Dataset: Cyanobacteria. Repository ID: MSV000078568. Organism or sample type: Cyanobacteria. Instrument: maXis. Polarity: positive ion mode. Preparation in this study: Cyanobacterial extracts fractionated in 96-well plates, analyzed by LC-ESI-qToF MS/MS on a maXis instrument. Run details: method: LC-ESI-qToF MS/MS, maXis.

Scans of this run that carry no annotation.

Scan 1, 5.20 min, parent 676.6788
107.037 = 480
183.101 = 510
205.124 = 459
239.128 = 469
287.149 = 510
293.196 = 469
304.216 = 519
311.168 = 469
322.071 = 450
327.240 = 510
339.254 = 510
346.708 = 459
351.045 = 450
369.889 = 469
373.272 = 459
376.213 = 539
427.270 = 999
428.264 = 639
571.868 = 450
672.778 = 459
673.944 = 469
674.321 = 489

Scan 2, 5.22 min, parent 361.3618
109.072 = 47
127.114 = 42
128.902 = 42
132.093 = 38
133.064 = 39
143.070 = 39
145.103 = 36
165.085 = 36
171.108 = 45
182.856 = 39
186.922 = 38
195.127 = 48
206.162 = 40
250.187 = 56
252.113 = 41
271.164 = 51
281.193 = 43
282.904 = 42
285.137 = 41
334.875 = 41
349.217 = 39
359.219 = 999

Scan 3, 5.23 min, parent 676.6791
178.130 = 794
209.155 = 808
237.126 = 588
286.149 = 753
290.165 = 616
305.167 = 712
336.219 = 657
341.203 = 588
346.703 = 808
359.217 = 999
361.224 = 602
375.221 = 931
382.223 = 835
412.837 = 616
416.277 = 643
427.268 = 862
428.286 = 671
443.252 = 602
544.229 = 602
561.764 = 780
660.326 = 876
667.447 = 808

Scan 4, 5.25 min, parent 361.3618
121.097 = 53
136.115 = 53
137.099 = 64
143.085 = 53
159.115 = 57
163.075 = 114
173.131 = 86
175.148 = 57
213.124 = 63
215.108 = 54
250.180 = 84
276.214 = 57
283.198 = 58
285.150 = 60
314.955 = 63
323.082 = 57
325.228 = 61
335.899 = 54
338.925 = 56
354.385 = 58
359.217 = 999
359.285 = 80

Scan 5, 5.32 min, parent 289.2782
66.890 = 385
106.074 = 442
152.945 = 360
156.133 = 696
158.121 = 410
159.078 = 344
165.124 = 410
175.180 = 352
196.116 = 360
200.148 = 377
202.109 = 360
202.933 = 393
219.177 = 352
220.935 = 713
227.101 = 344
229.174 = 336
232.960 = 369
258.063 = 508
269.225 = 664
273.214 = 999
287.168 = 967
287.238 = 360

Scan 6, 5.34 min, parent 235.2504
129.069 = 585
138.063 = 585
145.014 = 628
152.058 = 713
166.082 = 614
167.070 = 813
171.064 = 742
175.077 = 585
175.145 = 999
179.043 = 756
181.076 = 856
183.082 = 628
184.080 = 813
186.898 = 756
191.107 = 813
194.098 = 727
197.041 = 742
199.018 = 727
205.004 = 799
214.915 = 742
217.196 = 813
233.120 = 885

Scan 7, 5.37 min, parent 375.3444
101.041 = 168
110.097 = 159
128.063 = 197
140.048 = 286
153.058 = 174
159.118 = 159
166.063 = 200
186.928 = 187
233.073 = 159
289.147 = 187
289.183 = 279
298.202 = 174
300.185 = 159
329.169 = 745
330.170 = 425
342.228 = 260
343.238 = 174
357.204 = 155
365.651 = 174
372.190 = 155
373.162 = 308
373.197 = 999

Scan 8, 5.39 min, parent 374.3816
100.040 = 291
119.087 = 457
131.085 = 321
133.100 = 412
140.052 = 628
144.077 = 271
152.052 = 652
159.121 = 311
166.070 = 422
171.117 = 286
177.089 = 381
192.086 = 266
287.171 = 286
289.201 = 266
290.188 = 422
301.181 = 261
329.179 = 472
330.170 = 407
335.126 = 271
342.228 = 999
343.230 = 407
358.196 = 261

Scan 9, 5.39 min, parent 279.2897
105.071 = 636
132.000 = 727
145.060 = 658
145.097 = 999
147.080 = 602
147.953 = 568
156.004 = 556
159.121 = 500
161.097 = 488
172.113 = 466
183.118 = 477
191.144 = 466
195.114 = 488
202.172 = 454
212.116 = 556
233.118 = 443
233.185 = 636
241.139 = 432
266.171 = 454
270.996 = 545
276.166 = 511
277.128 = 511

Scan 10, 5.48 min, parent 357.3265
112.965 = 88
117.064 = 92
133.067 = 79
139.954 = 92
147.114 = 122
163.078 = 120
185.129 = 86
191.141 = 94
214.919 = 78
217.144 = 99
226.954 = 111
229.135 = 106
236.062 = 83
264.136 = 78
279.193 = 999
280.197 = 358
301.164 = 78
309.204 = 104
313.131 = 78
313.196 = 97
329.137 = 99
355.187 = 113

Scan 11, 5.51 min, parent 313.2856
121.061 = 687
123.048 = 625
135.087 = 921
136.093 = 781
144.142 = 687
163.045 = 625
188.155 = 687
189.114 = 702
193.115 = 859
198.834 = 765
205.105 = 999
230.895 = 655
237.101 = 687
246.105 = 827
251.178 = 796
255.942 = 655
272.157 = 905
273.148 = 640
273.185 = 827
309.907 = 796
311.194 = 671
311.250 = 812

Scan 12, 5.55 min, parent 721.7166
123.114 = 143
138.075 = 75
166.957 = 80
215.035 = 77
229.198 = 68
257.127 = 75
305.259 = 78
327.226 = 286
357.204 = 999
357.984 = 74
358.205 = 352
359.186 = 125
359.215 = 115
363.258 = 83
387.251 = 123
401.234 = 140
403.254 = 68
404.246 = 69
425.302 = 105
485.285 = 80
582.592 = 81
651.072 = 72

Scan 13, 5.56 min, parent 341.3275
103.045 = 129
143.071 = 136
170.152 = 133
173.098 = 122
179.149 = 136
189.179 = 157
191.141 = 122
253.988 = 131
263.165 = 300
275.201 = 168
283.166 = 498
284.170 = 140
296.170 = 179
301.176 = 197
309.181 = 370
310.184 = 122
323.197 = 999
324.203 = 164
339.178 = 197
339.185 = 168
339.214 = 313
339.247 = 402

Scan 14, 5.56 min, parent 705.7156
149.138 = 80
159.963 = 80
193.090 = 74
270.937 = 87
283.165 = 116
296.169 = 107
297.186 = 77
309.185 = 96
323.195 = 156
327.227 = 551
328.226 = 154
329.170 = 88
339.208 = 88
339.254 = 99
341.208 = 999
341.266 = 102
342.209 = 214
344.258 = 75
357.201 = 85
383.217 = 129
387.250 = 231
631.858 = 80

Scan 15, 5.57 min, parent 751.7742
113.098 = 81
163.001 = 88
163.146 = 117
227.952 = 77
287.239 = 89
303.066 = 78
327.228 = 630
328.230 = 257
329.238 = 118
360.964 = 75
385.232 = 110
387.251 = 999
388.254 = 166
389.262 = 75
399.209 = 73
403.250 = 80
428.932 = 77
559.741 = 73
568.834 = 77
569.280 = 75
678.992 = 80
703.123 = 81

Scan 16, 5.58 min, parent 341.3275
141.067 = 82
164.113 = 85
173.127 = 85
185.142 = 73
263.171 = 126
277.215 = 112
281.144 = 134
283.166 = 580
284.169 = 156
295.201 = 90
296.171 = 238
297.175 = 77
299.209 = 112
305.246 = 101
309.180 = 423
310.185 = 94
323.197 = 999
324.199 = 84
325.197 = 122
327.202 = 101
339.196 = 122
339.247 = 376

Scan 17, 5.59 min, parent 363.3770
119.084 = 172
158.963 = 149
171.114 = 156
199.116 = 187
211.140 = 179
215.108 = 198
219.098 = 217
261.188 = 164
263.205 = 187
278.096 = 172
291.159 = 156
298.037 = 153
300.212 = 156
303.249 = 183
304.227 = 160
306.264 = 164
306.902 = 202
325.228 = 194
329.248 = 168
343.221 = 328
347.265 = 164
361.234 = 999

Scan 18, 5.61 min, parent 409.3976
133.067 = 522
147.131 = 511
165.088 = 454
169.059 = 443
179.088 = 488
179.123 = 500
193.157 = 999
193.987 = 431
207.138 = 567
256.069 = 511
263.948 = 488
279.119 = 533
279.159 = 840
280.169 = 545
283.172 = 477
325.215 = 477
341.214 = 715
349.177 = 511
365.952 = 420
369.045 = 613
371.154 = 488
407.177 = 465

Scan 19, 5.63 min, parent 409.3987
97.861 = 436
110.032 = 418
135.006 = 599
157.035 = 554
171.114 = 409
193.162 = 400
197.123 = 427
223.059 = 436
231.100 = 409
273.159 = 490
279.152 = 999
280.166 = 418
290.176 = 409
309.158 = 409
340.173 = 608
341.102 = 463
349.654 = 536
361.138 = 445
388.294 = 427
395.232 = 418
407.159 = 463
407.180 = 463

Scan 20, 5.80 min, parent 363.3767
107.070 = 85
127.075 = 87
131.091 = 102
193.088 = 102
201.022 = 81
207.141 = 102
211.094 = 98
213.102 = 92
219.132 = 96
226.954 = 171
252.017 = 92
255.179 = 90
274.110 = 96
281.184 = 94
285.185 = 105
287.165 = 90
303.136 = 83
321.147 = 107
323.181 = 85
325.176 = 85
343.281 = 87
361.233 = 999

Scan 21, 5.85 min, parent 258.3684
80.035 = 323
118.946 = 323
119.092 = 346
121.098 = 346
123.078 = 417
125.842 = 338
129.984 = 330
144.921 = 362
159.081 = 354
179.102 = 307
180.131 = 338
184.923 = 338
185.129 = 315
189.122 = 330
190.108 = 354
201.188 = 401
207.172 = 543
211.143 = 346
221.016 = 307
238.148 = 417
240.269 = 433
256.301 = 999

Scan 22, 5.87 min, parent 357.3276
121.101 = 614
166.128 = 662
173.114 = 602
185.134 = 674
199.131 = 554
217.136 = 554
221.152 = 638
239.172 = 999
253.167 = 602
273.208 = 638
274.185 = 566
274.924 = 578
275.198 = 578
288.954 = 626
291.187 = 686
313.127 = 590
316.144 = 674
321.241 = 566
332.307 = 662
341.234 = 602
355.173 = 602
355.236 = 746

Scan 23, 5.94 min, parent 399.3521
105.069 = 261
133.104 = 290
142.159 = 261
153.049 = 261
158.968 = 232
162.989 = 232
187.032 = 241
188.078 = 270
203.098 = 232
226.948 = 241
231.100 = 241
251.105 = 232
261.112 = 299
273.138 = 251
281.211 = 241
319.916 = 227
348.142 = 275
353.165 = 410
354.175 = 318
355.195 = 999
357.202 = 295
378.369 = 261

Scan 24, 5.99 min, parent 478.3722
95.049 = 162
100.929 = 216
105.066 = 207
121.101 = 247
145.115 = 193
148.114 = 274
171.080 = 162
172.115 = 198
176.890 = 257
193.013 = 180
251.126 = 257
262.921 = 175
285.117 = 175
295.128 = 198
312.231 = 252
344.257 = 999
345.259 = 274
366.235 = 450
377.223 = 175
434.024 = 166
458.291 = 198
475.191 = 171

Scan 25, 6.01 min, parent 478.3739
163.146 = 109
167.073 = 121
187.145 = 174
203.145 = 107
210.112 = 119
220.078 = 107
257.194 = 121
261.098 = 111
276.933 = 115
297.096 = 107
313.147 = 105
344.257 = 999
345.262 = 136
366.239 = 385
367.246 = 232
378.027 = 172
380.204 = 117
383.672 = 111
421.298 = 107
430.486 = 121
441.295 = 105
475.291 = 128

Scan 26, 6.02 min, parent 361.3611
91.053 = 289
95.026 = 322
133.101 = 329
135.122 = 309
149.097 = 276
167.109 = 296
187.148 = 302
204.145 = 269
220.871 = 269
220.891 = 322
237.155 = 414
238.108 = 342
240.181 = 316
253.189 = 316
279.169 = 335
285.139 = 375
297.038 = 302
315.147 = 269
315.189 = 276
347.291 = 276
352.867 = 329
359.217 = 999

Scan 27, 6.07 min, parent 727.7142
135.082 = 576
173.110 = 445
215.142 = 445
246.934 = 521
283.976 = 489
297.120 = 445
320.883 = 500
337.180 = 500
351.855 = 445
361.232 = 510
372.972 = 478
373.203 = 543
377.172 = 478
385.235 = 489
386.231 = 999
387.250 = 456
400.130 = 489
411.251 = 576
431.285 = 532
605.810 = 565
641.352 = 456
708.327 = 478

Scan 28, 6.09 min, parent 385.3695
107.977 = 616
109.099 = 468
130.049 = 563
162.103 = 510
177.128 = 478
190.098 = 521
217.084 = 680
237.794 = 531
237.913 = 553
255.104 = 574
259.075 = 478
279.214 = 457
305.236 = 489
308.167 = 563
319.035 = 489
342.166 = 584
348.061 = 521
348.165 = 478
366.273 = 680
371.225 = 489
383.215 = 999
383.320 = 468

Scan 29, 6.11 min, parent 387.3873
131.086 = 56
133.103 = 72
151.117 = 58
165.133 = 63
167.966 = 69
177.056 = 55
185.098 = 60
196.014 = 62
199.129 = 55
205.114 = 55
221.118 = 67
238.067 = 67
242.108 = 65
246.059 = 62
250.901 = 72
278.138 = 71
325.213 = 109
332.127 = 60
338.404 = 59
385.180 = 121
385.236 = 999
385.283 = 121

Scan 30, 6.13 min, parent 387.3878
100.996 = 83
108.978 = 95
149.098 = 132
159.087 = 109
177.093 = 101
188.101 = 113
201.110 = 81
205.120 = 85
235.910 = 85
236.063 = 87
254.113 = 93
259.133 = 85
277.219 = 105
309.113 = 95
311.201 = 93
313.064 = 93
320.191 = 99
327.230 = 83
366.105 = 87
369.188 = 113
371.241 = 162
385.235 = 999

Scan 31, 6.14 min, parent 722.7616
129.983 = 346
133.084 = 361
229.085 = 438
248.204 = 315
248.229 = 315
260.142 = 323
271.167 = 361
294.944 = 338
305.180 = 377
311.159 = 377
331.181 = 330
335.125 = 999
335.194 = 353
361.184 = 315
362.251 = 392
369.088 = 361
376.900 = 346
387.247 = 438
445.269 = 361
535.256 = 330
629.805 = 330
666.191 = 323

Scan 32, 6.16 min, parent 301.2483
104.089 = 478
105.069 = 359
113.964 = 376
123.829 = 359
145.104 = 418
148.084 = 376
163.117 = 376
175.110 = 376
197.135 = 427
199.106 = 367
218.881 = 367
220.928 = 444
235.177 = 487
241.099 = 410
255.090 = 393
258.276 = 683
279.044 = 504
279.167 = 675
285.217 = 999
299.105 = 436
299.160 = 691
299.200 = 487

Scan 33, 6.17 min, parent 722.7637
165.130 = 619
191.109 = 531
229.123 = 696
261.019 = 582
319.159 = 670
327.235 = 645
335.124 = 961
336.152 = 708
361.232 = 999
385.242 = 531
387.247 = 809
410.288 = 557
425.190 = 569
441.295 = 708
449.281 = 531
652.254 = 594
661.709 = 658
666.821 = 594
669.351 = 734
678.172 = 619
696.107 = 582
719.385 = 847

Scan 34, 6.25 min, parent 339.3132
88.101 = 96
95.049 = 106
149.091 = 128
155.071 = 99
161.099 = 89
172.125 = 87
211.114 = 92
219.209 = 82
244.153 = 108
245.190 = 94
271.080 = 92
273.179 = 125
277.989 = 84
278.182 = 94
283.146 = 89
291.202 = 96
293.189 = 92
296.201 = 84
301.141 = 999
323.142 = 183
323.247 = 87
337.235 = 113

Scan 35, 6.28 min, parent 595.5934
137.059 = 241
171.066 = 359
186.088 = 292
196.109 = 215
199.155 = 256
226.957 = 272
251.091 = 328
301.684 = 313
302.150 = 277
304.205 = 307
312.232 = 261
313.798 = 251
315.193 = 999
317.109 = 374
317.206 = 630
318.218 = 307
375.219 = 236
422.216 = 251
536.243 = 225
592.453 = 261
592.558 = 225
593.491 = 267

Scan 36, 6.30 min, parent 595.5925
128.949 = 218
134.992 = 208
139.135 = 179
152.048 = 157
172.109 = 175
213.138 = 161
215.086 = 247
233.938 = 208
254.158 = 168
256.960 = 179
301.142 = 333
302.196 = 211
303.196 = 161
315.193 = 999
316.194 = 365
317.114 = 183
317.155 = 161
317.208 = 304
346.904 = 157
352.138 = 183
509.274 = 290
525.293 = 269

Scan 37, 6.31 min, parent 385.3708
109.091 = 436
110.030 = 359
145.064 = 376
185.101 = 444
188.984 = 342
221.136 = 316
223.067 = 325
232.091 = 350
246.128 = 350
265.092 = 350
304.136 = 359
315.185 = 418
316.061 = 436
318.130 = 316
326.017 = 359
343.183 = 444
347.071 = 393
353.165 = 325
354.378 = 333
360.260 = 325
371.179 = 436
383.214 = 999

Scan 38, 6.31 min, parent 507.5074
127.034 = 545
137.096 = 571
170.089 = 558
175.092 = 675
187.044 = 571
195.099 = 532
203.020 = 480
216.094 = 597
236.155 = 636
244.893 = 662
288.918 = 493
301.137 = 532
307.860 = 480
324.880 = 597
350.795 = 571
413.909 = 636
421.222 = 999
441.273 = 584
468.137 = 687
469.326 = 701
488.219 = 493
505.257 = 947

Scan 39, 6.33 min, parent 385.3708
106.969 = 313
119.089 = 362
122.106 = 380
124.992 = 300
135.075 = 300
137.062 = 552
207.100 = 221
211.113 = 233
215.113 = 221
221.142 = 251
248.895 = 270
250.108 = 319
264.131 = 251
315.194 = 282
322.117 = 227
341.254 = 276
341.953 = 251
345.028 = 276
347.164 = 350
358.216 = 264
383.213 = 999
383.297 = 258

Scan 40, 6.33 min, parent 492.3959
111.080 = 342
121.064 = 308
131.084 = 301
148.070 = 349
150.099 = 390
157.099 = 315
164.087 = 486
179.143 = 383
191.068 = 322
191.107 = 308
244.209 = 335
267.144 = 328
279.158 = 315
288.919 = 397
298.221 = 322
298.922 = 315
330.842 = 335
358.272 = 999
380.258 = 582
435.250 = 308
464.516 = 328
490.264 = 349

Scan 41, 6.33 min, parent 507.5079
129.067 = 746
132.088 = 535
155.068 = 759
158.964 = 661
189.047 = 591
217.119 = 605
259.124 = 577
273.154 = 549
307.221 = 647
309.128 = 577
311.308 = 619
326.132 = 535
346.775 = 535
358.284 = 759
377.902 = 563
381.184 = 549
385.255 = 619
399.032 = 647
421.218 = 999
436.226 = 563
437.190 = 563
481.848 = 563

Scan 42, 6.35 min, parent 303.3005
109.101 = 171
117.067 = 224
119.085 = 138
123.978 = 162
127.114 = 147
129.065 = 138
138.060 = 141
146.065 = 150
158.047 = 156
158.100 = 144
161.136 = 186
180.111 = 147
193.100 = 200
223.110 = 999
223.176 = 144
224.112 = 327
224.158 = 141
239.179 = 159
241.156 = 174
255.915 = 138
270.971 = 136
301.139 = 695

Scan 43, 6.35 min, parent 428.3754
119.087 = 823
132.088 = 701
157.106 = 718
170.991 = 893
209.039 = 859
217.119 = 701
223.129 = 771
226.961 = 893
238.094 = 999
261.119 = 859
301.141 = 771
329.280 = 841
361.026 = 718
365.265 = 911
367.173 = 788
367.211 = 736
381.251 = 754
388.103 = 841
398.055 = 771
408.293 = 964
425.243 = 946
426.233 = 771

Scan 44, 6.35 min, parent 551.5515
171.061 = 809
186.087 = 672
199.087 = 999
232.094 = 809
251.046 = 706
254.196 = 724
257.100 = 792
258.160 = 775
271.157 = 861
304.198 = 809
349.964 = 724
389.095 = 827
394.044 = 706
436.803 = 896
465.266 = 689
481.847 = 724
492.209 = 741
493.292 = 654
509.076 = 689
519.603 = 913
527.483 = 724
548.255 = 689

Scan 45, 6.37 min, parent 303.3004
135.116 = 336
137.054 = 205
145.064 = 205
145.100 = 201
146.065 = 166
149.025 = 170
149.098 = 197
189.046 = 257
200.110 = 201
220.884 = 178
223.110 = 999
240.112 = 174
243.215 = 166
259.114 = 186
264.082 = 170
264.241 = 201
266.279 = 205
270.087 = 245
284.173 = 178
285.217 = 209
301.134 = 478
301.284 = 190

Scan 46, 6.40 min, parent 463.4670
125.019 = 531
156.135 = 489
166.078 = 510
199.092 = 479
237.190 = 635
268.094 = 479
295.136 = 520
337.161 = 999
339.895 = 573
364.854 = 468
376.881 = 552
378.068 = 552
386.044 = 541
391.193 = 635
401.902 = 500
416.678 = 635
423.238 = 770
423.696 = 562
441.790 = 489
458.173 = 479
461.272 = 614
461.309 = 510

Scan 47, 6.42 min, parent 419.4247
119.082 = 520
123.038 = 630
155.065 = 520
165.082 = 547
188.912 = 643
193.080 = 561
194.086 = 588
211.142 = 561
228.808 = 588
239.176 = 766
253.115 = 643
293.132 = 588
298.279 = 575
299.173 = 561
323.253 = 588
331.160 = 725
333.167 = 985
376.043 = 602
391.217 = 821
402.796 = 616
405.263 = 999
416.304 = 602

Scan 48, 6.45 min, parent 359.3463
121.972 = 145
153.047 = 115
157.098 = 107
183.111 = 130
187.068 = 107
191.106 = 98
207.151 = 147
221.091 = 98
226.954 = 94
251.175 = 103
254.027 = 124
280.935 = 117
282.187 = 107
298.849 = 111
301.149 = 109
318.182 = 124
325.083 = 105
343.219 = 96
344.669 = 109
357.150 = 105
357.202 = 999
357.262 = 258

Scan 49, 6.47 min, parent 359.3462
101.138 = 110
129.055 = 99
133.974 = 120
138.142 = 86
158.962 = 122
175.168 = 112
180.998 = 82
197.096 = 86
201.156 = 86
203.150 = 77
204.960 = 80
243.128 = 80
249.164 = 112
250.236 = 97
257.157 = 80
261.135 = 84
315.195 = 88
321.194 = 82
325.711 = 86
339.162 = 82
339.928 = 97
357.202 = 999

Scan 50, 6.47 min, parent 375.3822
139.951 = 524
155.082 = 560
179.105 = 573
192.117 = 622
195.124 = 524
196.128 = 573
205.120 = 622
209.103 = 536
220.937 = 536
231.095 = 597
234.091 = 816
238.908 = 524
242.920 = 622
253.157 = 560
275.169 = 609
279.124 = 597
285.180 = 524
290.845 = 585
315.205 = 743
363.965 = 658
373.190 = 622
373.238 = 999

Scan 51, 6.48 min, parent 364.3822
107.049 = 714
137.101 = 483
151.107 = 670
158.969 = 417
179.063 = 461
192.109 = 428
199.112 = 549
199.146 = 439
203.051 = 450
226.952 = 999
249.147 = 779
259.069 = 417
286.310 = 549
287.316 = 428
291.174 = 461
299.187 = 428
322.213 = 450
323.142 = 571
325.891 = 571
338.202 = 527
339.151 = 560
345.142 = 472

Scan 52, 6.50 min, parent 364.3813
110.071 = 675
122.071 = 580
151.112 = 553
156.087 = 648
167.126 = 648
174.134 = 580
175.081 = 688
220.944 = 837
226.952 = 594
228.173 = 716
229.154 = 621
230.203 = 702
271.203 = 567
275.107 = 621
281.190 = 607
312.671 = 607
321.199 = 851
322.209 = 688
322.656 = 770
327.772 = 621
347.193 = 567
362.234 = 999

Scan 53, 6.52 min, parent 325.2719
131.916 = 134
132.990 = 134
133.094 = 127
139.133 = 179
145.119 = 134
147.121 = 134
158.951 = 142
161.091 = 119
171.060 = 259
172.062 = 134
173.065 = 124
180.068 = 234
182.060 = 132
190.227 = 139
196.134 = 134
211.228 = 142
267.210 = 321
268.224 = 127
269.022 = 132
277.216 = 134
285.285 = 137
323.219 = 999

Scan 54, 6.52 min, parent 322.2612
105.068 = 776
106.069 = 275
121.064 = 150
151.102 = 153
171.062 = 533
177.130 = 157
180.070 = 999
180.156 = 185
183.081 = 157
189.073 = 550
190.068 = 181
225.128 = 181
229.079 = 205
235.733 = 153
279.107 = 157
283.126 = 209
287.995 = 146
289.134 = 153
300.924 = 150
320.134 = 160
320.193 = 202
320.227 = 366

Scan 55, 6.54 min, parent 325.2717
120.985 = 47
131.084 = 41
132.040 = 50
150.091 = 40
159.117 = 42
165.134 = 42
177.132 = 52
180.068 = 101
181.075 = 53
184.125 = 42
189.073 = 116
197.075 = 55
212.199 = 45
225.118 = 44
244.078 = 40
249.187 = 40
265.115 = 46
285.289 = 45
286.305 = 52
291.233 = 42
323.154 = 48
323.219 = 999

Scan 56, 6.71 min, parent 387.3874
119.083 = 340
134.103 = 348
146.065 = 326
146.109 = 333
149.094 = 340
156.887 = 326
157.101 = 333
200.176 = 340
216.176 = 318
219.141 = 376
231.068 = 348
233.148 = 355
234.089 = 731
235.093 = 464
297.295 = 340
309.174 = 326
324.210 = 355
325.219 = 521
369.256 = 369
378.413 = 355
385.060 = 413
385.236 = 999

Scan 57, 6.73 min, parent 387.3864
129.074 = 175
134.064 = 163
135.117 = 148
147.082 = 157
147.130 = 172
163.118 = 157
195.083 = 154
203.903 = 154
234.092 = 999
239.882 = 191
247.128 = 178
280.193 = 151
291.185 = 187
295.035 = 145
346.135 = 154
346.190 = 148
356.663 = 145
370.241 = 194
384.221 = 406
385.119 = 163
385.231 = 412
385.286 = 360

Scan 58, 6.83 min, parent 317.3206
119.089 = 278
135.001 = 224
135.109 = 204
159.117 = 328
184.122 = 298
199.149 = 219
203.136 = 204
214.914 = 174
223.114 = 209
223.179 = 229
241.192 = 199
246.118 = 219
247.171 = 239
255.175 = 179
275.199 = 204
283.204 = 209
283.251 = 214
285.133 = 248
315.110 = 184
315.153 = 214
315.190 = 621
315.221 = 999

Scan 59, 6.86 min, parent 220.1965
67.010 = 50
101.947 = 51
116.052 = 379
116.081 = 65
117.054 = 48
121.064 = 52
128.148 = 57
130.072 = 47
150.050 = 43
158.065 = 51
172.114 = 999
173.117 = 222
174.105 = 68
180.981 = 71
218.102 = 47

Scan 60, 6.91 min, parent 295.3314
51.994 = 58
93.948 = 64
97.065 = 103
114.067 = 68
119.085 = 66
121.101 = 91
123.080 = 82
147.024 = 59
147.118 = 85
149.023 = 100
160.134 = 89
161.129 = 75
163.107 = 72
177.127 = 88
179.142 = 665
180.146 = 159
213.163 = 72
231.177 = 85
249.183 = 999
250.189 = 180
293.194 = 59
293.243 = 127
